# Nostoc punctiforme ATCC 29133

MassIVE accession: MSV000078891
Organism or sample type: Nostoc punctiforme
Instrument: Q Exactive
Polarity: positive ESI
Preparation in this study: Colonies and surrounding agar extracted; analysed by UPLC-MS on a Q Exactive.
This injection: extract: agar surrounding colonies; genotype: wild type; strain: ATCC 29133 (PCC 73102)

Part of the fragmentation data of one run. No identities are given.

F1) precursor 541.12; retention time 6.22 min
107.9667	8
428.8514	97
429.8533	58
430.8474	69
432.8466	10
446.8614	71
447.8615	32
448.8583	58
452.8234	26
463.7992	8
466.8188	25
468.8111	9
477.8059	7
541.1181	100

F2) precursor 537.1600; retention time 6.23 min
107.9666	13
167.0546	22
299.0602	70
300.0618	18
301.0583	9
410.8409	12
415.0325	15
428.8510	100
446.8622	78
464.8722	19
467.8018	16
485.8115	13
495.7972	21
496.8009	9

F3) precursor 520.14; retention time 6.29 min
90.9769	25
91.0575	25
107.9664	19
167.0550	45
220.9334	19
282.9040	24
299.0601	100
300.0609	26
300.9130	21
301.0581	19
344.9753	20
350.8893	31
438.8364	24
452.8319	22

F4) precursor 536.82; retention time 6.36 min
107.9667	17
167.0548	31
239.0936	11
299.0604	100
300.0612	24
301.0585	6
415.0378	21
428.8503	37
446.8624	32
464.8732	9
467.8017	22
477.7876	6
485.8112	19
495.7941	25

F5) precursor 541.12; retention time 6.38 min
107.9665	9
368.8839	9
428.8510	82
429.8497	33
430.8490	50
440.8231	10
446.8622	54
447.8605	38
448.8574	38
452.8245	20
464.8077	9
464.8719	9
466.8157	20
541.1186	100

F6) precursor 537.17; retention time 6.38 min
107.9667	11
167.0549	25
282.9041	9
299.0608	60
300.0613	16
301.0579	10
410.8396	13
415.0337	12
428.8508	100
446.8620	84
464.8751	16
467.8019	15
485.8125	16
495.7946	18

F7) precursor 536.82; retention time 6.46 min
107.9666	7
167.0546	34
299.0601	100
300.0614	26
301.0579	6
359.0255	11
415.0341	14
416.0328	10
428.8536	23
446.8649	25
467.8009	14
485.8119	23
494.8174	6
495.7964	27

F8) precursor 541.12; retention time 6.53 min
107.9667	8
370.8736	7
428.8502	74
429.8504	28
430.8460	54
446.8611	61
447.8604	25
448.8631	42
452.8264	31
454.8242	9
462.3047	7
466.8189	9
478.8033	9
541.1185	100

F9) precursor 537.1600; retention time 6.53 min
107.9667	11
167.0549	21
282.9027	10
299.0602	64
300.0601	20
410.8417	12
415.0369	14
428.8515	100
446.8620	84
464.8738	17
467.8018	11
485.8102	19
495.7967	20
496.7991	10

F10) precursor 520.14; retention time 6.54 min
90.9767	20
91.0576	20
107.9669	18
167.0546	45
220.9342	16
282.9041	37
299.0599	100
300.0606	31
300.9148	17
344.9742	28
350.8938	31
433.8265	9
438.8387	26
452.8308	28

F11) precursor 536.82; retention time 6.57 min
167.0547	44
299.0603	100
300.0598	25
301.0584	14
344.9757	7
415.0339	26
416.0367	8
428.8506	28
446.8614	31
467.8015	19
485.8126	28
495.7960	31
496.8004	7
513.8027	7

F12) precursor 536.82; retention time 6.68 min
107.9667	14
167.0551	36
239.0943	13
282.9038	7
299.0601	100
300.0613	29
301.0562	13
359.0276	8
415.0342	20
428.8530	40
446.8641	33
467.7983	24
485.8113	25
495.7955	35

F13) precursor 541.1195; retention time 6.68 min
92.0396	15
107.9669	10
282.9043	9
428.8504	77
429.8528	36
430.8504	49
446.8624	53
447.8612	31
448.8577	36
452.8292	25
453.8176	9
466.8177	18
475.8068	8
541.1177	100

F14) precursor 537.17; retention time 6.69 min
107.9667	17
167.0549	25
282.9034	11
299.0601	78
300.0605	22
301.0575	10
410.8393	13
415.0352	10
428.8511	98
446.8621	100
464.8715	19
467.8012	10
485.8121	15
495.7972	19

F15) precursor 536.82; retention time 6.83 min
107.9672	16
167.0550	31
239.0936	14
299.0599	100
300.0601	24
301.0587	7
344.9743	11
415.0360	17
416.0345	12
428.8545	24
446.8632	28
467.8029	13
485.8101	21
495.7961	32

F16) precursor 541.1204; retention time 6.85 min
92.0393	16
107.9667	12
410.8363	11
428.8509	86
429.8521	42
430.8489	65
446.8637	63
447.8623	35
448.8577	41
452.8245	26
465.8743	8
466.8178	29
468.8091	9
541.1172	100

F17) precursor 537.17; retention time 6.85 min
107.9668	13
167.0550	24
282.9038	12
299.0607	85
300.0605	23
301.0574	13
410.8416	14
415.0340	16
428.8510	100
446.8622	98
464.8705	22
467.7997	11
485.8111	15
495.7966	20

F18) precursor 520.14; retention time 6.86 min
90.9769	21
91.0574	18
107.9665	27
167.0549	41
220.9332	17
267.9265	8
282.9036	23
299.0602	100
300.0614	27
300.9135	15
344.9763	15
350.8905	22
438.8391	17
452.8290	23

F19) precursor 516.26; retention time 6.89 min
107.9668	42
232.9276	28
250.9374	29
335.1156	32
353.1252	80
362.8825	32
407.8233	27
424.8315	24
428.8437	100
446.8593	59
450.8387	43
452.8273	37
476.8028	23
492.8251	41

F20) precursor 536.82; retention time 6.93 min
91.0579	15
107.9670	17
167.0546	43
239.0938	8
299.0603	100
300.0608	29
344.9761	14
359.0288	13
415.0351	16
428.8536	28
446.8609	19
467.8020	15
485.8155	18
495.7983	32

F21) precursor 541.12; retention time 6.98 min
291.2174	5
428.8522	77
429.8503	33
430.8509	49
446.8620	59
447.8631	34
448.8574	32
452.8236	24
454.8159	8
455.3171	7
458.7998	11
466.8170	27
492.8928	7
541.1185	100

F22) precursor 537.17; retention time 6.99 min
107.9668	19
167.0549	21
299.0602	64
300.0628	18
301.0574	14
359.0263	12
410.8388	11
415.0359	15
428.8518	100
446.8624	83
464.8729	17
467.8026	12
485.8119	19
495.8006	18

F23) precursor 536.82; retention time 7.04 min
107.9667	15
167.0547	34
281.0502	7
299.0602	100
300.0608	31
301.0573	13
344.9753	13
415.0351	17
428.8503	25
446.8611	18
467.8018	12
485.8131	22
494.8091	7
495.7975	28

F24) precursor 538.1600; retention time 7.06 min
107.9667	10
167.0546	22
299.0605	41
300.0613	16
301.0575	15
428.8515	92
429.8505	17
446.8624	100
447.8607	12
452.8245	10
464.8724	14
467.8005	12
485.8136	10
495.8012	16

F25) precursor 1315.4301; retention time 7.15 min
126.0546	24
138.0545	14
144.0651	15
168.0644	10
186.0753	55
204.0858	70
205.0892	4
380.1169	100
381.1174	5
526.1734	5
658.2145	5

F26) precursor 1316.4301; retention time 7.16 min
126.0547	28
138.0544	26
144.0648	20
168.0650	7
186.0753	62
204.0856	83
205.0888	6
380.1169	100
381.1203	20
382.1197	5
393.4669	4
503.1779	4
526.1727	7
658.2147	11

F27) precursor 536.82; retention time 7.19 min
107.9670	8
167.0542	32
223.0626	8
299.0601	100
300.0605	26
301.0567	7
415.0346	19
416.0355	7
420.8293	7
428.8519	34
446.8633	33
467.8018	18
485.8093	22
495.7947	17

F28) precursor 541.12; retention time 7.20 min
107.9672	8
410.8431	11
428.8527	74
429.8496	36
430.8474	48
431.8548	9
446.8622	53
447.8621	35
448.8609	36
452.8256	38
454.8202	11
458.7996	8
466.8146	14
541.1177	100

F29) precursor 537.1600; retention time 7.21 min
107.9666	14
167.0549	27
282.9032	14
299.0598	69
300.0630	21
301.0567	9
359.0263	13
415.0328	13
428.8512	100
446.8610	82
464.8715	21
467.8018	12
485.8102	13
495.7976	16

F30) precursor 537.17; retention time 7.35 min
167.0547	32
239.0948	16
299.0605	100
300.0617	23
301.0594	14
359.0264	12
415.0363	18
428.8509	96
446.8625	85
451.8700	7
464.8742	16
467.8059	19
485.8129	15
495.7969	19

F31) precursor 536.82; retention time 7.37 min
91.0582	5
149.0440	5
167.0550	22
239.0936	6
299.0602	100
300.0609	19
301.0578	6
415.0345	19
428.8526	25
446.8614	20
467.8001	14
468.7980	5
485.8144	8
495.7957	9

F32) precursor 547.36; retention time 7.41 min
145.0486	6
157.0828	100
158.0857	6
413.2639	42
414.2661	6
428.8524	43
429.8511	6
446.8626	7
461.8343	6
476.8048	22
478.8031	7
494.8131	16
495.8149	7
496.8174	9

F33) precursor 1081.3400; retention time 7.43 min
85.0285	7
97.0284	32
110.9120	5
127.0386	100
145.0488	99
163.0593	11
168.8345	5
174.8780	4
229.0688	5
241.0692	12
253.0688	34
271.0796	8
307.1006	42
909.5809	6

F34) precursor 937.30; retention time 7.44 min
69.0341	25
97.0284	36
111.0844	7
127.0389	76
128.0422	7
145.0490	100
163.0590	25
224.0923	7
239.0583	7
253.0690	30
289.0910	9
307.1003	15
335.6688	6
462.4133	7

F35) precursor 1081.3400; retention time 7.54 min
152.0423	5
241.0692	17
241.0937	5
253.0689	56
268.7587	8
271.0796	25
289.0905	28
297.8636	9
307.1017	100
308.1039	10
385.1074	7
448.8998	7
962.9689	9

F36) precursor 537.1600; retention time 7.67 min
91.0575	8
167.0546	31
223.0630	6
239.0939	10
299.0601	100
300.0599	30
301.0581	7
410.8437	7
415.0343	10
428.8515	84
446.8612	82
451.8637	6
464.8746	19
495.7993	6

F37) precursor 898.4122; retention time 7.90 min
110.0597	10
125.0704	21
127.0384	7
151.0863	8
169.0960	9
187.1073	100
200.0547	12
259.0909	62
392.2003	93
393.2025	11
445.1900	23
484.1903	6
650.2833	45
651.2836	13

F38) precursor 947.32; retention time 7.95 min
92.0392	29
97.0284	8
111.0439	29
113.0593	7
127.0387	78
141.0535	10
145.0493	9
159.0646	100
423.9013	7
457.5114	7
477.8032	7
499.3259	7
766.2593	7
866.2053	7

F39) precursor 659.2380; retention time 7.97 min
69.0340	5
92.0394	23
97.0285	5
109.0283	5
111.0439	14
113.0595	18
127.0387	79
141.0533	13
159.0645	100
168.1626	3
187.0594	6
229.8211	4
281.0699	4
375.2051	4

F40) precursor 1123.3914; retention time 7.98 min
85.0285	6
92.0461	25
95.9725	4
97.0285	12
99.0439	6
111.0439	25
113.0597	7
127.0385	78
141.0539	11
159.0645	100
235.2625	5

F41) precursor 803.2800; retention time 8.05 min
69.0341	3
97.0285	8
99.0442	4
109.0285	3
111.0436	11
113.0597	9
127.0387	67
141.0541	7
159.0645	100
160.0677	8

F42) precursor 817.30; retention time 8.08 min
76.9487	7
92.0465	13
97.0286	11
99.0440	7
111.0439	38
127.0387	97
141.0546	25
159.0645	100
173.0430	8
297.7838	6
376.2690	7
477.7278	7
541.5898	6
632.8366	7

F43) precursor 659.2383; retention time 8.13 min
69.0339	3
70.0656	7
81.0338	3
97.0283	10
99.0443	4
109.0285	4
111.0440	14
113.0596	9
127.0386	71
128.0416	4
141.0543	12
159.0645	100
160.0677	7
173.0440	3

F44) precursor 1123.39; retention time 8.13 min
97.0286	4
99.0440	6
111.0439	21
113.0594	7
127.0386	66
141.0540	19
145.0490	4
159.0646	100
160.0685	5
187.0594	3
248.1417	3
515.8328	4
854.3340	3
924.4669	4

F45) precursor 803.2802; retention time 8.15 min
69.0339	10
92.0389	5
97.0286	4
111.0440	12
113.0594	4
127.0387	64
128.0423	3
141.0538	11
159.0645	100
160.0680	8

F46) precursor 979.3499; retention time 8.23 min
69.0338	5
71.0499	4
81.0337	6
92.0466	7
97.0285	7
99.0435	4
109.0285	4
111.0438	26
113.0594	16
127.0386	58
141.0542	19
145.0488	6
159.0645	100
208.0224	4

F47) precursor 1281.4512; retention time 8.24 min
97.0284	10
99.0442	7
111.0440	35
113.0594	10
127.0387	73
141.0541	19
145.0497	8
159.0645	100
239.2769	6
246.1660	6
253.0691	7
266.1665	5
546.6106	5

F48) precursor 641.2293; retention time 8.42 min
69.0340	14
70.0655	17
72.0812	12
86.0967	12
97.0284	5
99.0440	11
111.0442	18
113.0596	10
127.0387	72
128.0422	5
141.0543	17
159.0645	100
160.0676	6
173.0431	5

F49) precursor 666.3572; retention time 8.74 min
155.0807	6
244.0918	9
270.1071	8
287.1339	12
376.1450	6
398.1654	32
399.1671	9
512.2073	7
513.1921	7
530.2186	100
531.2211	27
578.3746	11
606.3707	31
607.3721	7

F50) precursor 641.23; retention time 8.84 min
109.0283	16
111.0444	18
113.0595	12
127.0386	76
133.0605	9
141.0541	44
145.0489	12
147.0758	10
159.0645	100
173.0437	21
201.1227	11
249.1226	11
383.1898	6
400.2148	10

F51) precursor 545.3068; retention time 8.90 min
84.0447	4
84.0811	4
86.0967	26
102.0547	4
116.0702	4
120.0803	5
129.1019	5
155.0809	21
201.1225	5
288.1175	100
289.1210	15
352.2134	3
494.8129	4
502.2952	5

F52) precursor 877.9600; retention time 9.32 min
127.0389	6
129.1019	6
147.0758	9
212.1014	8
261.1192	5
327.1292	35
358.1696	100
359.1732	17
468.2186	14
641.9386	5
814.3781	6
832.4284	28
833.4295	8
876.3947	9

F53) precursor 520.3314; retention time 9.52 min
70.0656	6
72.0812	7
86.0967	13
87.0443	8
89.0599	100
90.0633	4
107.0703	4
120.0806	4
130.0858	4
131.0700	4
133.0855	94
134.0889	5
177.1114	30
503.3038	3

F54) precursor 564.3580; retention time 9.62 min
70.0657	8
72.0812	8
86.0967	17
87.0444	10
89.0600	100
90.0633	4
107.0703	4
120.0807	5
131.0702	4
133.0856	90
134.0890	5
175.0958	3
177.1115	27
358.1700	4

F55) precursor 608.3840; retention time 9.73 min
70.0656	11
72.0813	12
86.0967	21
87.0443	10
89.0600	100
90.0631	4
107.0705	5
120.0806	7
130.0859	3
131.0698	4
133.0856	84
134.0887	4
177.1115	25
355.0675	3

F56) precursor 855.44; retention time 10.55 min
120.0804	59
147.0760	35
217.1328	100
245.1272	46
316.1634	35
331.1596	45
356.2285	75
391.1951	90
746.4111	52
750.3402	38
759.4002	36
816.3494	34
833.3741	86
834.3807	52

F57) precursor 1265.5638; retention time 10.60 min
120.0803	19
226.1176	5
323.9470	4
610.5590	5
631.2284	6
657.3195	50
658.3193	19
749.2397	5
772.3453	56
773.3480	17
862.2796	4
1137.4573	5
1248.5453	6
1265.5583	100

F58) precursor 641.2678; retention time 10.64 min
120.0805	24
213.0867	14
394.6587	26
395.1601	11
436.1766	13
452.1731	17
452.6761	7
491.6932	31
492.1962	12
492.6966	9
500.6981	100
501.2006	57
501.7001	17
641.2677	8

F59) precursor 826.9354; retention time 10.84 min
120.0805	33
129.1022	18
217.1330	51
237.1221	16
245.1280	36
334.1749	100
335.1774	18
356.2281	44
424.2911	18
469.3120	20
689.3920	23
750.3358	26
784.3602	16
816.3547	20

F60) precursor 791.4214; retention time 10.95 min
120.0805	17
129.1022	12
263.1380	100
264.1416	15
356.2273	25
376.2215	8
424.2922	8
469.3122	8
570.3584	7
618.3544	13
722.3487	5
733.3157	7
750.3421	9
768.4140	4
